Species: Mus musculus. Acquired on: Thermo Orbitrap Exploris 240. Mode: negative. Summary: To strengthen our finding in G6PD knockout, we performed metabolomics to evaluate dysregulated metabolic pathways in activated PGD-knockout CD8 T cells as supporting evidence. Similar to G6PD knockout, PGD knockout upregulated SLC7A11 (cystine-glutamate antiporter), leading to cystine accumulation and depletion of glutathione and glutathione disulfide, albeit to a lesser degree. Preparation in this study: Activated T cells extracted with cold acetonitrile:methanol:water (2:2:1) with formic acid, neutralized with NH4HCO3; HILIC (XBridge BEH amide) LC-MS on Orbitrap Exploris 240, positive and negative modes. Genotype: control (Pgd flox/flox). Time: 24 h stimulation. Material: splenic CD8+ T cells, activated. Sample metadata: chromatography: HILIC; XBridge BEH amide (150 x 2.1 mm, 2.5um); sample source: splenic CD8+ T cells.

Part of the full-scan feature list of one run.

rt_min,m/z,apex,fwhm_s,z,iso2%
1.10,94.981,2.1e6,4,-,-
1.25,194.906,1.8e6,15,-,-
1.25,172.958,8.9e5,13,-,-
1.32,172.958,8.7e5,11,-,-
1.81,274.126,1.5e6,6,2,-
1.81,272.120,1.0e6,9,2,-
1.81,287.143,8.9e5,9,2,-
1.81,116.929,8.7e5,27,-,-
1.83,273.127,1.3e7,8,2,-
1.83,119.017,7.3e5,38,-,-
1.85,259.112,1.3e6,8,2,-
1.90,485.282,1.2e7,8,1,5
1.90,484.306,1.2e6,8,1,5
1.90,547.283,1.0e6,6,1,5
1.90,265.148,9.5e5,8,1,4
1.90,230.997,9.0e5,11,1,4
1.90,89.024,8.0e5,62,-,-
1.92,325.185,3.6e6,8,1,4
1.92,94.981,2.7e6,88,-,-
1.92,339.199,2.3e6,9,1,3
1.94,187.007,4.8e6,10,1,4
1.94,311.169,4.2e6,9,1,4
1.94,297.153,1.4e6,8,1,4
1.94,172.991,1.3e6,6,1,4
1.94,188.986,1.0e6,8,1,3
1.96,281.060,7.4e5,7,-,-
1.97,126.905,9.0e5,3,-,-
2.06,112.986,1.8e6,7,1,-
2.08,194.906,1.0e6,5,-,-
2.10,371.059,3.8e6,5,1,4
2.10,126.905,1.4e6,10,-,-
2.15,194.906,1.1e6,6,-,-
2.19,271.228,1.6e6,5,1,-
2.21,370.277,9.3e6,6,1,4
2.21,327.233,6.5e6,5,1,-
2.21,277.145,2.6e6,5,1,-
2.21,482.175,1.0e6,5,1,12
2.21,359.294,7.5e5,5,1,-
2.23,311.296,3.2e6,5,1,-
2.23,331.265,3.0e6,5,1,-
2.23,626.272,1.3e6,6,1,5
2.23,356.261,1.1e6,4,1,-
2.23,265.075,1.0e6,90,-,-
2.25,342.246,1.3e7,5,1,4
2.25,654.303,4.5e6,6,1,4
2.25,303.233,4.0e6,5,1,2
2.25,329.249,2.1e6,5,1,-
2.25,747.519,2.0e6,4,1,11
2.25,309.280,1.1e6,5,1,-
2.25,297.280,9.5e5,6,1,-
2.25,307.264,8.3e5,5,1,-
2.26,283.264,3.8e8,5,1,2
2.26,567.536,3.4e6,4,1,-
2.26,305.249,2.5e6,5,1,-
2.26,70.817,1.2e6,5,-,-
2.26,379.251,1.1e6,5,-,-
2.26,328.232,1.0e6,4,1,-
2.28,281.249,3.6e7,5,1,7
2.28,269.249,2.6e7,5,1,1
2.28,165.041,2.0e6,3,-,-
2.28,207.139,1.6e6,7,1,-
2.28,314.216,1.6e6,5,1,-
2.30,279.233,1.0e7,5,1,-
2.30,539.504,4.8e6,4,1,6
2.30,352.039,1.3e6,7,2,-
2.30,409.310,1.0e6,6,1,-
2.30,227.690,9.9e5,5,-,-
2.31,255.233,7.1e8,6,1,1
2.31,511.473,8.2e6,4,1,4
2.31,253.218,3.3e6,5,1,20
2.31,202.079,2.1e6,6,1,-
2.31,351.219,1.7e6,6,1,-
2.31,267.233,1.5e6,6,1,-
2.31,227.693,1.4e6,6,-,-
2.31,91.022,1.1e6,4,-,-
2.31,700.325,1.0e6,6,1,-
2.31,256.227,9.7e5,4,-,-
2.31,690.284,8.0e5,9,1,-
2.33,241.217,2.4e7,4,1,-
2.33,672.150,1.6e6,5,1,39
2.33,746.169,1.4e6,4,1,33
2.33,447.133,1.2e6,4,-,-
2.33,820.187,8.9e5,5,1,45
2.33,718.316,7.9e5,10,1,-
2.35,227.202,4.6e7,5,1,1
2.35,598.131,1.2e6,6,1,23
2.36,129.056,2.3e6,3,-,-
2.36,297.243,1.1e6,7,1,-
2.36,149.010,1.0e6,7,-,-
2.38,223.028,4.5e6,11,-,-
2.38,213.186,4.4e6,5,1,-
2.38,293.176,2.6e6,4,1,-
2.38,296.259,1.9e6,5,1,-
2.38,124.984,1.2e6,24,-,-
2.38,146.966,1.1e6,30,-,-
2.38,524.111,7.5e5,6,1,21
2.39,233.155,1.7e7,6,1,1
2.39,268.228,1.6e6,6,1,-
2.41,205.159,2.6e8,3,1,1
2.41,165.041,1.2e7,5,1,6
2.41,129.056,1.2e7,7,1,-
2.41,199.170,4.4e6,5,1,-
2.41,149.009,1.8e6,4,-,-
2.41,351.183,1.7e6,6,1,9
2.41,166.040,1.2e6,6,-,-
2.41,244.137,7.9e5,5,1,-
2.42,265.181,4.3e6,6,1,-
2.42,411.325,4.2e6,4,1,-
2.42,91.022,3.2e6,4,-,-
2.42,185.154,1.7e6,3,1,-
2.42,202.079,1.3e6,5,1,-
2.42,356.315,1.2e6,5,1,-
2.42,373.043,8.9e5,7,-,-
2.42,269.212,8.8e5,6,1,-
2.44,353.047,1.8e7,6,1,4
2.44,313.078,1.6e7,6,-,-
2.44,314.077,2.5e6,6,1,9
2.44,381.194,2.2e6,5,1,10
2.44,315.075,2.1e6,5,-,-
2.44,297.047,1.9e6,6,1,13
2.44,299.259,7.9e5,7,-,-
2.46,277.166,2.8e7,5,1,6
2.46,337.187,1.4e7,5,1,6
2.46,278.166,1.5e6,6,1,14
2.46,248.165,1.2e6,5,1,-
2.46,555.339,9.2e5,4,1,-
2.46,298.166,8.2e5,5,1,-
2.46,444.190,7.4e5,5,1,-
2.46,251.165,7.4e5,6,1,-
2.46,221.154,7.4e5,7,1,-
2.46,447.063,7.4e5,8,1,17
2.48,211.134,1.1e7,6,1,-
2.49,333.091,3.3e6,5,2,-
2.49,171.139,2.6e6,5,1,-
2.51,239.060,2.9e7,6,1,11
2.51,223.028,1.1e7,4,1,10
2.51,224.028,1.4e6,5,1,-
2.51,114.936,1.0e6,3,-,-
2.53,253.145,9.6e5,5,1,-
2.53,271.228,9.3e5,6,1,-
2.53,221.104,8.6e5,5,-,-
2.54,80.917,1.3e6,15,-,-
2.54,78.919,1.2e6,5,-,-
2.56,114.936,4.3e6,8,1,44
2.56,169.850,2.1e6,18,-,-
2.56,167.852,1.4e6,18,-,-
2.56,157.123,1.1e6,5,1,-
2.56,203.869,1.1e6,8,1,88
2.58,473.218,4.1e6,5,1,4
2.58,293.161,1.4e6,4,1,5
2.61,87.009,1.2e6,19,-,-
2.65,498.289,1.3e6,5,1,4
2.66,165.041,4.4e6,6,1,7
2.66,94.981,3.6e6,6,-,-
2.66,149.061,1.0e6,6,1,-
2.66,251.114,9.3e5,5,1,5
2.68,333.092,2.9e6,11,1,2
2.68,303.681,7.5e5,5,-,-
2.72,147.085,2.5e7,5,1,3
2.72,207.106,4.5e6,5,1,3
2.72,94.981,4.1e6,14,-,-
2.72,148.085,1.3e6,4,1,4
2.72,78.919,1.1e6,15,-,-
2.72,116.929,9.6e5,12,-,-
2.73,320.102,1.9e6,6,2,-
2.73,87.009,1.3e6,7,-,-
2.77,121.030,1.0e6,9,-,-
2.80,307.112,2.7e7,8,1,5
2.80,370.107,4.4e6,7,1,3
2.80,352.040,1.2e6,5,2,-
2.82,87.009,3.4e6,6,1,-
2.82,115.077,8.5e5,5,-,-
2.83,192.067,7.9e5,4,1,-
2.83,429.628,7.3e5,4,2,-
2.85,526.165,2.7e6,5,1,4
2.85,178.087,1.6e6,4,-,-
2.85,584.358,1.2e6,5,1,5
2.86,556.326,1.5e6,6,1,5
2.88,75.009,4.1e7,4,1,1
2.89,75.009,3.8e7,3,1,1
2.99,75.009,3.5e7,4,1,-
3.00,87.009,1.3e6,9,-,-
3.02,147.085,2.4e6,10,-,-
3.04,75.009,3.7e7,4,1,-
3.05,169.834,2.4e6,6,-,-
3.05,123.902,7.7e5,16,-,-
3.07,75.009,3.6e7,6,-,-
3.07,343.087,7.5e5,10,1,38
3.08,96.970,1.1e6,13,-,-
3.10,169.834,2.6e6,5,-,-
3.10,167.837,1.7e6,12,-,-
3.10,171.831,1.3e6,10,-,-
3.12,75.009,3.0e7,15,-,-
3.21,89.024,7.8e5,33,-,-
3.26,167.837,1.1e6,7,-,-
3.26,171.831,9.2e5,8,-,-
3.28,213.784,9.3e5,20,-,-
3.30,80.917,1.3e6,8,-,-
3.31,78.919,1.3e6,3,-,-
3.35,75.009,2.3e7,7,-,-
